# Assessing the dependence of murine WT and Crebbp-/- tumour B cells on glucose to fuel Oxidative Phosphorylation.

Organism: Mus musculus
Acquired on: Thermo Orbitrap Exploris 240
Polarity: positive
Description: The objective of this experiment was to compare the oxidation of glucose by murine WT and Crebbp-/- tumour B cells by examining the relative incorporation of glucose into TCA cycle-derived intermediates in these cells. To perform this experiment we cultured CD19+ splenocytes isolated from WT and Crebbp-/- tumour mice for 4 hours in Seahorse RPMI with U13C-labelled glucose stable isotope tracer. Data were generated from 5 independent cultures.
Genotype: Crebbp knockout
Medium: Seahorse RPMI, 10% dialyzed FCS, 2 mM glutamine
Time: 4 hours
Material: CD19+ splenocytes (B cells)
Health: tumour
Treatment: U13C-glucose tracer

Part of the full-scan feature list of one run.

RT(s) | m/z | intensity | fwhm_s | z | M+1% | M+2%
473 | 147.082 | 2.9e5 | 12 | - | - | -
473 | 146.093 | 2.2e5 | 7 | - | - | -
473 | 130.055 | 7.1e4 | 9 | - | - | -
473 | 225.148 | 5.7e4 | 20 | - | - | -
474 | 323.094 | 1.2e5 | 7 | - | - | -
474 | 212.139 | 1.0e5 | 8 | - | - | -
474 | 449.131 | 9.6e4 | 5 | - | - | -
474 | 516.122 | 8.7e4 | 8 | - | - | -
474 | 88.039 | 8.5e4 | 9 | - | - | -
474 | 208.133 | 7.5e4 | 23 | - | - | -
474 | 198.112 | 7.0e4 | 18 | - | - | -
474 | 170.058 | 6.3e4 | 7 | - | - | -
474 | 185.092 | 6.1e4 | 21 | - | - | -
474 | 122.081 | 5.9e4 | 16 | - | - | -
474 | 119.070 | 5.7e4 | 37 | - | - | -
474 | 195.138 | 5.5e4 | 14 | - | - | -
474 | 301.100 | 5.4e4 | 10 | - | - | -
474 | 236.128 | 5.3e4 | 7 | - | - | -
475 | 161.107 | 8.6e5 | 20 | - | - | -
475 | 116.034 | 2.0e5 | 6 | - | - | -
475 | 301.112 | 1.6e5 | 6 | - | - | -
475 | 134.058 | 8.4e4 | 7 | - | - | -
475 | 74.024 | 6.7e4 | 7 | - | - | -
475 | 290.073 | 6.2e4 | 32 | - | - | -
475 | 208.170 | 5.8e4 | 8 | - | - | -
475 | 349.118 | 5.5e4 | 16 | - | - | -
475 | 262.144 | 5.3e4 | 25 | - | - | -
476 | 344.149 | 6.2e5 | 7 | - | - | -
476 | 147.080 | 5.0e5 | 6 | - | - | -
476 | 87.055 | 4.7e5 | 9 | - | - | -
476 | 177.025 | 4.0e5 | 8 | - | - | -
476 | 126.103 | 1.6e5 | 150 | - | - | -
476 | 227.164 | 8.1e4 | 16 | - | - | -
476 | 349.068 | 6.9e4 | 22 | - | - | -
476 | 303.061 | 6.9e4 | 5 | - | - | -
476 | 225.124 | 6.5e4 | 33 | - | - | -
476 | 287.084 | 6.0e4 | 5 | - | - | -
477 | 155.043 | 7.0e5 | 7 | - | - | -
477 | 637.136 | 3.0e5 | 8 | 1 | 25 | -
477 | 88.076 | 2.5e5 | 18 | - | - | -
477 | 426.048 | 2.0e5 | 11 | - | - | -
477 | 388.113 | 2.0e5 | 7 | - | - | -
477 | 642.153 | 1.3e5 | 12 | 1 | 44 | -
477 | 366.131 | 1.1e5 | 6 | - | - | -
477 | 431.065 | 9.0e4 | 23 | - | - | -
477 | 171.017 | 6.8e4 | 7 | - | - | -
477 | 196.057 | 6.1e4 | 8 | - | - | -
478 | 564.175 | 1.0e6 | 19 | 1 | 34 | 17
478 | 370.052 | 3.3e5 | 17 | 1 | 12 | 13
478 | 581.140 | 1.5e5 | 11 | - | - | -
478 | 351.081 | 1.4e5 | 15 | - | - | -
478 | 586.157 | 1.0e5 | 9 | - | - | -
478 | 114.055 | 6.2e4 | 5 | - | - | -
479 | 352.084 | 1.5e5 | 14 | - | - | -
479 | 563.172 | 1.1e5 | 16 | - | - | -
479 | 235.634 | 5.8e4 | 8 | - | - | -
480 | 354.091 | 4.9e5 | 18 | 1 | 39 | 16
480 | 375.069 | 1.4e5 | 14 | - | - | -
480 | 376.073 | 6.3e4 | 9 | - | - | -
480 | 406.222 | 5.6e4 | 8 | - | - | -
481 | 255.232 | 5.3e4 | 45 | - | - | -
482 | 104.069 | 2.1e5 | 8 | - | - | -
482 | 301.143 | 2.0e5 | 8 | - | - | -
483 | 677.137 | 8.3e4 | 12 | - | - | -
483 | 752.250 | 8.1e4 | 7 | - | - | -
483 | 369.005 | 5.8e4 | 4 | - | - | -
483 | 82.053 | 5.7e4 | 21 | - | - | -
483 | 419.316 | 5.6e4 | 22 | - | - | -
483 | 323.145 | 7.3e4 | 9 | - | - | -
483 | 297.243 | 6.9e4 | 25 | - | - | -
483 | 91.058 | 6.8e4 | 6 | - | - | -
483 | 848.246 | 5.3e4 | 6 | - | - | -
484 | 655.155 | 1.4e5 | 6 | - | - | -
484 | 105.068 | 1.2e5 | 6 | - | - | -
484 | 123.040 | 8.8e4 | 22 | - | - | -
484 | 112.076 | 7.5e4 | 25 | - | - | -
484 | 265.118 | 7.2e4 | 13 | - | - | -
484 | 194.102 | 6.4e4 | 26 | - | - | -
484 | 660.172 | 5.9e4 | 8 | - | - | -
484 | 471.078 | 5.7e4 | 15 | - | - | -
484 | 197.154 | 5.6e4 | 24 | - | - | -
484 | 198.120 | 5.4e4 | 6 | - | - | -
484 | 312.104 | 5.4e4 | 7 | - | - | -
485 | 184.073 | 4.2e5 | 5 | - | - | -
485 | 486.281 | 2.5e5 | 10 | 1 | 27 | -
485 | 346.047 | 2.5e5 | 12 | - | - | -
485 | 144.982 | 2.1e5 | 31 | - | - | -
485 | 313.108 | 2.1e5 | 10 | - | - | -
485 | 674.150 | 1.8e5 | 15 | 1 | 37 | -
485 | 309.089 | 1.7e5 | 10 | - | - | -
485 | 563.143 | 1.1e5 | 11 | - | - | -
485 | 541.148 | 1.0e5 | 18 | - | - | -
485 | 177.033 | 8.3e4 | 9 | - | - | -
485 | 323.102 | 8.0e4 | 7 | - | - | -
485 | 279.159 | 7.9e4 | 18 | - | - | -
485 | 215.158 | 6.1e4 | 18 | - | - | -
485 | 236.128 | 5.3e4 | 13 | - | - | -
486 | 541.161 | 7.7e5 | 14 | 1 | 22 | 12
486 | 615.175 | 4.0e5 | 8 | 1 | 32 | -
486 | 637.157 | 3.2e5 | 7 | 1 | 34 | -
